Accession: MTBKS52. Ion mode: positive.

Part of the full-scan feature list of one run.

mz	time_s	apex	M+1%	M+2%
679.692	1021	1.6e1	-	-
624.645	1021	4.3e1	-	-
663.458	1021	3.8e1	-	-
562.535	1021	3.6e1	-	-
708.497	1021	2.7e1	-	-
663.656	1021	2.6e1	-	-
545.469	1021	2.1e1	-	-
546.492	1021	2.0e1	-	-
530.441	1021	1.7e1	-	-
602.557	1022	4.3e1	-	-
628.576	1022	2.9e1	-	-
647.624	1022	2.4e1	-	-
577.409	1022	2.2e1	-	-
658.486	1022	2.0e1	-	-
525.519	1022	1.9e1	-	-
558.496	1022	1.8e1	-	-
360.323	1022	6.8e1	-	-
650.652	1022	4.1e1	-	-
112.087	1022	2.6e1	-	-
445.314	1023	3.7e1	-	-
376.311	1023	2.6e1	-	-
591.567	1023	2.1e1	-	-
459.330	1023	2.1e1	-	-
615.470	1023	1.5e1	-	-
380.322	1023	1.5e1	-	-
438.398	1023	1.2e1	-	-
407.324	1023	4.1e1	-	-
541.432	1023	1.5e1	-	-
541.545	1023	1.3e1	-	-
547.369	1023	1.2e1	-	-
548.520	1024	3.7e1	-	-
955.619	1024	3.3e1	-	-
338.017	1024	2.8e1	-	-
513.418	1024	1.4e1	-	-
619.425	1024	3.1e1	-	-
521.476	1024	2.3e1	-	-
674.648	1025	4.6e1	-	-
644.603	1025	3.9e1	-	-
686.664	1025	3.0e1	-	-
600.538	1025	2.9e1	-	-
217.109	1025	2.8e1	-	-
512.514	1025	2.5e1	-	-
692.692	1025	2.3e1	-	-
536.510	1025	5.1e1	-	-
182.188	1025	5.0e1	-	-
616.583	1025	4.3e1	-	-
581.576	1025	4.1e1	-	-
575.400	1025	2.3e1	-	-
492.449	1025	2.2e1	-	-
584.605	1025	2.1e1	-	-
604.574	1026	6.0e1	-	-
590.563	1026	5.9e1	-	-
648.635	1026	5.3e1	-	-
638.648	1026	3.9e1	-	-
593.577	1026	3.7e1	-	-
595.600	1026	3.7e1	-	-
546.479	1026	3.2e1	-	-
385.299	1026	3.0e1	-	-
700.666	1026	2.9e1	-	-
577.554	1026	2.8e1	-	-
341.273	1026	2.7e1	-	-
665.653	1026	2.5e1	-	-
642.600	1026	2.4e1	-	-
355.275	1026	2.3e1	-	-
542.446	1026	2.0e1	-	-
694.712	1026	1.9e1	-	-
513.510	1026	1.5e1	-	-
620.606	1026	6.9e1	-	-
567.560	1026	2.9e1	-	-
597.617	1026	2.2e1	-	-
580.580	1027	6.7e1	-	-
634.625	1027	6.4e1	-	-
582.584	1027	6.0e1	-	-
574.524	1027	4.8e1	-	-
646.615	1027	4.5e1	63	-
662.643	1027	4.4e1	-	-
630.582	1027	3.9e1	-	-
556.453	1027	1.9e1	-	-
795.551	1027	1.4e1	-	-
507.363	1027	1.3e1	-	-
596.603	1027	5.2e1	-	-
571.481	1027	2.6e1	-	-
616.569	1028	4.6e1	-	-
487.365	1028	3.7e1	-	-
553.550	1028	2.2e1	-	-
954.611	1028	1.8e1	-	-
394.343	1028	1.4e1	-	-
578.560	1028	6.2e1	-	-
550.527	1028	5.4e1	-	-
635.632	1028	3.3e1	-	-
545.462	1028	2.5e1	-	-
586.530	1028	2.4e1	-	-
533.481	1028	2.0e1	-	-
564.546	1029	5.6e1	-	-
524.502	1029	5.1e1	-	-
607.595	1029	4.1e1	-	-
628.576	1029	3.3e1	-	-
549.509	1029	3.0e1	-	-
704.689	1029	2.8e1	-	-
605.581	1029	2.8e1	-	-
529.430	1029	1.9e1	-	-
424.357	1029	1.8e1	-	-
668.618	1029	1.8e1	-	-
731.580	1029	1.6e1	-	-
606.593	1029	6.1e1	-	-
552.549	1029	5.8e1	-	-
582.594	1029	5.1e1	-	-
534.505	1029	3.3e1	-	-
575.529	1029	3.1e1	-	-
520.481	1029	2.7e1	-	-
498.503	1029	2.4e1	-	-
685.417	1029	2.4e1	-	-
523.502	1029	2.0e1	-	-
261.132	1029	1.2e1	-	-
538.524	1030	4.9e1	-	-
621.606	1030	3.9e1	-	-
102.128	1030	3.7e1	-	-
666.691	1030	2.6e1	56	-
547.489	1030	2.4e1	-	-
304.975	1030	1.6e1	-	-
111.018	1030	1.3e1	-	-
146.980	1030	3.7e1	-	-
355.283	1030	2.2e1	-	-
457.337	1030	2.0e1	-	-
484.371	1030	2.0e1	-	-
653.671	1030	1.7e1	-	-
590.548	1031	6.5e1	-	-
624.636	1031	5.2e1	-	-
607.579	1031	4.0e1	-	-
565.544	1031	3.7e1	-	-
570.586	1031	2.2e1	-	-
496.394	1031	1.4e1	-	-
554.559	1031	4.5e1	-	-
559.480	1031	3.2e1	-	-
704.708	1031	2.8e1	-	-
558.491	1031	2.4e1	-	-
545.477	1031	2.1e1	-	-
689.500	1031	1.9e1	-	-
618.588	1032	6.4e1	-	-
419.317	1032	4.5e1	-	-
630.585	1032	4.3e1	-	-
217.105	1032	3.9e1	-	-
570.460	1032	3.3e1	-	-
577.540	1032	2.8e1	-	-
656.616	1032	2.7e1	-	-
527.438	1032	1.8e1	-	-
604.581	1033	4.6e1	-	-
633.606	1033	4.1e1	-	-
677.489	1033	2.6e1	-	-
719.531	1033	2.5e1	-	-
569.580	1033	2.2e1	-	-
663.648	1033	2.0e1	-	-
677.679	1033	1.5e1	-	-
503.426	1033	1.2e1	-	-
401.287	1033	4.6e1	-	-
532.470	1033	3.6e1	-	-
548.512	1033	3.6e1	-	-
591.565	1033	3.2e1	-	-
551.519	1033	3.2e1	-	-
659.614	1033	3.0e1	-	-
619.448	1033	2.5e1	-	-
526.427	1033	2.4e1	-	-
560.514	1034	4.3e1	-	-
368.395	1034	3.7e1	-	-
647.635	1034	2.7e1	-	-
634.617	1034	6.1e1	52	-
636.636	1034	5.9e1	-	-
596.600	1034	5.3e1	-	-
550.521	1034	4.8e1	-	-
443.332	1034	4.4e1	-	-
413.266	1034	3.5e1	-	-
603.544	1034	3.4e1	-	-
535.496	1034	3.1e1	-	-
508.493	1034	2.5e1	-	-
541.428	1034	1.7e1	-	-
158.966	1034	1.6e1	-	-
492.437	1034	1.4e1	-	-
486.485	1034	1.3e1	-	-
552.543	1035	5.8e1	-	-
662.656	1035	5.0e1	-	-
536.515	1035	5.0e1	-	-
399.313	1035	4.9e1	-	-
576.547	1035	4.8e1	-	-
357.268	1035	4.8e1	-	-
562.520	1035	4.7e1	-	-
548.517	1035	4.1e1	-	-
524.519	1035	3.9e1	-	-
642.588	1035	3.5e1	-	-
391.282	1035	2.5e1	-	-
716.691	1035	2.3e1	-	-
424.366	1035	1.7e1	-	-
658.617	1035	4.7e1	-	-
487.357	1035	4.3e1	-	-
672.634	1035	3.4e1	-	-
523.492	1035	2.9e1	-	-
600.537	1035	2.9e1	-	-
547.490	1035	2.7e1	-	-
525.511	1035	1.8e1	-	-
529.424	1035	1.7e1	-	-
606.593	1036	6.0e1	-	-
562.529	1036	3.9e1	-	-
419.313	1036	3.8e1	-	-
702.677	1036	2.1e1	-	-
102.087	1036	2.0e1	-	-
598.621	1036	2.0e1	-	-
533.470	1036	1.6e1	-	-
578.559	1036	6.0e1	-	-
648.636	1036	5.5e1	-	-
582.583	1036	5.1e1	-	-
630.595	1036	3.7e1	-	-
628.568	1036	3.3e1	-	-
656.592	1036	3.3e1	-	-
531.390	1036	3.3e1	-	-
530.478	1036	1.2e1	-	-
664.667	1037	3.4e1	-	-
560.507	1037	2.9e1	-	-
410.347	1037	2.6e1	-	-
761.559	1037	2.0e1	-	-
584.474	1037	1.7e1	-	-
612.518	1037	1.6e1	-	-
331.200	1037	1.5e1	-	-
578.568	1037	4.9e1	-	-
649.627	1037	3.2e1	-	-
551.538	1037	2.6e1	-	-
659.636	1037	2.2e1	-	-
543.465	1037	1.4e1	-	-
792.577	1038	2.0e1	-	-
443.337	1038	5.6e1	-	-
646.623	1038	5.5e1	-	-
766.544	1038	5.1e1	-	-
749.515	1038	2.7e1	-	-
473.355	1038	1.9e1	-	-
705.688	1038	1.5e1	-	-
721.507	1039	4.4e1	-	-
524.502	1039	3.4e1	-	-
602.565	1039	3.3e1	-	-
534.500	1039	3.0e1	-	-
690.682	1039	2.7e1	-	-
707.503	1039	1.8e1	-	-
105.956	1039	1.5e1	-	-
736.537	1039	5.4e1	-	-
737.531	1039	3.3e1	-	-
522.501	1039	3.3e1	-	-
845.647	1039	2.9e1	-	-
546.492	1039	2.4e1	-	-
591.566	1039	2.4e1	-	-
102.092	1039	1.8e1	-	-
1347.883	1040	5.7e1	95	50
702.401	1040	5.1e1	-	-
538.528	1040	4.9e1	-	-
632.608	1040	4.7e1	-	-
579.561	1040	3.1e1	-	-
341.270	1040	2.4e1	-	-
555.559	1040	2.1e1	-	-
596.602	1040	5.2e1	-	-
748.529	1040	4.9e1	-	-
512.498	1040	2.5e1	-	-
129.988	1040	2.3e1	-	-
617.572	1040	2.2e1	-	-
355.286	1040	2.2e1	-	-
1356.932	1040	2.2e1	-	-
569.573	1040	1.8e1	-	-
391.288	1040	1.7e1	-	-
510.485	1041	4.0e1	-	-
534.488	1041	3.8e1	-	-
429.314	1041	3.4e1	-	-
577.537	1041	3.1e1	-	-
600.555	1041	2.8e1	-	-
415.293	1041	2.1e1	-	-
492.445	1041	2.0e1	-	-
704.702	1041	1.9e1	-	-
530.467	1041	1.9e1	-	-
682.628	1041	1.8e1	-	-
643.595	1041	1.7e1	-	-
762.572	1041	1.6e1	-	-
636.624	1041	5.1e1	-	-
582.591	1041	4.7e1	-	-
357.257	1041	4.4e1	-	-
686.641	1041	3.1e1	-	-
581.573	1041	2.8e1	-	-
406.338	1041	2.2e1	-	-
631.593	1041	2.0e1	-	-
610.620	1042	5.4e1	-	-
644.603	1042	3.8e1	-	-
551.528	1042	3.0e1	-	-
665.670	1042	2.5e1	-	-
273.162	1042	2.3e1	-	-
517.454	1042	2.2e1	-	-
473.351	1042	2.1e1	-	-
570.600	1042	2.1e1	-	-
554.555	1042	3.9e1	-	-
217.107	1042	3.0e1	-	-
647.622	1042	2.9e1	-	-
651.667	1042	2.6e1	-	-
506.454	1042	2.0e1	-	-
596.608	1043	4.5e1	-	-
602.551	1043	4.1e1	-	-
413.268	1043	3.8e1	-	-
676.667	1043	3.4e1	-	-
644.611	1043	3.1e1	-	-
649.644	1043	2.8e1	-	-
546.500	1043	2.8e1	-	-
537.512	1043	2.6e1	-	-
592.569	1043	5.6e1	62	-
540.550	1043	4.8e1	-	-
635.619	1043	3.4e1	-	-
666.662	1043	3.1e1	-	-
700.663	1043	2.7e1	-	-
583.589	1043	2.5e1	-	-
371.264	1043	2.4e1	-	-
687.638	1043	1.6e1	-	-
716.714	1043	1.5e1	-	-
566.558	1044	6.7e1	-	-
638.645	1044	3.5e1	-	-
702.669	1044	2.7e1	-	-
535.492	1044	2.6e1	-	-
542.560	1044	2.0e1	-	-
775.560	1044	1.7e1	-	-
538.524	1044	6.1e1	-	-
576.548	1044	4.5e1	-	-
536.514	1044	4.4e1	-	-
313.241	1044	2.5e1	-	-
541.546	1044	2.0e1	-	-
468.410	1044	1.7e1	-	-
658.488	1044	1.5e1	-	-
564.541	1045	5.6e1	-	-
619.594	1045	3.3e1	-	-
406.333	1045	3.2e1	-	-
733.561	1045	2.9e1	-	-
527.547	1045	1.4e1	-	-
586.524	1045	3.5e1	-	-
399.309	1045	3.4e1	-	-
567.556	1045	3.0e1	-	-
688.663	1045	2.9e1	-	-
623.633	1045	2.9e1	-	-
607.596	1045	2.8e1	-	-
528.410	1045	2.1e1	-	-
158.966	1045	1.4e1	-	-
632.604	1046	6.1e1	-	-
602.561	1046	4.4e1	-	-
616.561	1046	4.1e1	-	-
413.264	1046	3.1e1	-	-
217.104	1046	3.0e1	-	-
635.628	1046	2.8e1	-	-
770.559	1046	1.5e1	-	-
845.639	1046	1.2e1	-	-
660.636	1046	5.5e1	-	-
568.572	1046	5.4e1	-	-
618.593	1046	5.4e1	-	-
524.513	1046	3.9e1	-	-
548.510	1046	3.9e1	-	-
445.318	1046	3.6e1	-	-
637.644	1046	3.2e1	-	-
549.511	1046	2.7e1	-	-
690.695	1046	2.5e1	-	-
776.522	1046	2.0e1	-	-
484.478	1046	1.3e1	-	-
401.291	1047	4.3e1	-	-
630.589	1047	4.3e1	-	-
597.606	1047	2.8e1	-	-
533.360	1047	2.1e1	-	-
440.357	1047	2.0e1	-	-
732.710	1047	1.9e1	-	-
773.612	1047	1.2e1	-	-
550.527	1047	5.4e1	-	-
146.982	1047	4.1e1	-	-
707.496	1047	2.3e1	-	-
719.526	1047	2.1e1	-	-
675.652	1047	1.8e1	-	-
775.535	1048	3.5e1	-	-
686.649	1048	2.5e1	-	-
557.485	1048	1.7e1	-	-
457.342	1048	1.2e1	-	-
578.559	1048	6.0e1	-	-
498.501	1048	2.4e1	-	-
707.519	1048	2.3e1	-	-
421.341	1048	1.7e1	-	-
477.426	1048	1.6e1	-	-
669.571	1048	1.2e1	-	-
594.594	1049	6.7e1	-	-
576.541	1049	4.4e1	-	-
563.527	1049	3.3e1	-	-
684.202	1049	3.2e1	-	-
560.518	1049	2.9e1	-	-
583.595	1049	2.7e1	-	-
685.191	1049	2.4e1	-	-
349.183	1049	1.1e1	-	-
620.607	1049	6.5e1	-	-
562.535	1049	4.5e1	-	-
537.506	1049	3.3e1	-	-
619.606	1049	3.3e1	-	-
489.351	1049	3.2e1	-	-
385.288	1049	3.0e1	-	-
751.514	1049	3.0e1	-	-
565.536	1049	2.9e1	-	-
772.482	1049	2.8e1	-	-
494.456	1049	2.5e1	-	-
719.552	1049	2.2e1	-	-
606.591	1050	6.4e1	-	-
806.575	1050	4.4e1	-	-
